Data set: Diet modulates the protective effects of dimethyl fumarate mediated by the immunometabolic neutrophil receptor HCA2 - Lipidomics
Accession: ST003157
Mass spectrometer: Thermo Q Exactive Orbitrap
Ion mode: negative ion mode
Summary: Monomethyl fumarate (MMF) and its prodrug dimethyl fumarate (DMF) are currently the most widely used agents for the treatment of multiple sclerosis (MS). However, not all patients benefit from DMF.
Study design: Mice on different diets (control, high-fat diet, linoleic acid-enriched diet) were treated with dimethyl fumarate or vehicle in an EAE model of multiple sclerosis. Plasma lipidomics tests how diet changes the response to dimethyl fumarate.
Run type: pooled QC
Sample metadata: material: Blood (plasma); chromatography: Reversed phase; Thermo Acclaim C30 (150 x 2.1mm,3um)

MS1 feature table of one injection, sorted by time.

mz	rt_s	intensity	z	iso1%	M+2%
1084.989	108	7.2e4	-	-	-
396.960	108	5.2e4	-	-	-
1026.057	110	5.2e4	-	-	-
368.984	110	5.0e4	-	-	-
269.175	110	4.5e4	-	-	-
408.283	111	1.5e5	-	-	-
711.985	113	6.8e4	-	-	-
478.197	113	5.3e4	-	-	-
1069.016	113	4.2e4	-	-	-
403.065	114	8.9e4	-	-	-
343.062	114	8.1e4	-	-	-
1047.034	114	5.0e4	-	-	-
375.253	114	4.6e4	-	-	-
1003.069	116	5.1e4	-	-	-
329.038	116	4.5e4	-	-	-
685.288	116	4.0e4	-	-	-
309.153	116	3.6e4	-	-	-
283.191	117	1.6e5	-	-	-
710.979	117	1.4e5	-	-	-
295.191	117	8.8e4	-	-	-
733.971	117	6.2e4	-	-	-
344.016	117	6.0e4	-	-	-
464.114	117	3.4e4	-	-	-
277.180	119	1.4e5	1	24	-
688.997	119	8.5e4	1	40	-
333.135	119	5.0e4	-	-	-
762.978	119	3.8e4	-	-	-
655.443	119	3.6e4	-	-	-
350.125	120	1.2e5	-	-	-
457.332	120	6.3e4	-	-	-
309.207	120	6.2e4	-	-	-
377.161	120	5.4e4	-	-	-
323.106	120	3.6e4	-	-	-
651.183	120	3.6e4	-	-	-
417.228	120	3.4e4	-	-	-
377.269	123	2.4e5	1	29	-
547.957	123	5.2e4	-	-	-
485.069	125	1.4e5	1	27	-
285.207	128	5.9e4	-	-	-
610.315	129	6.5e4	1	59	-
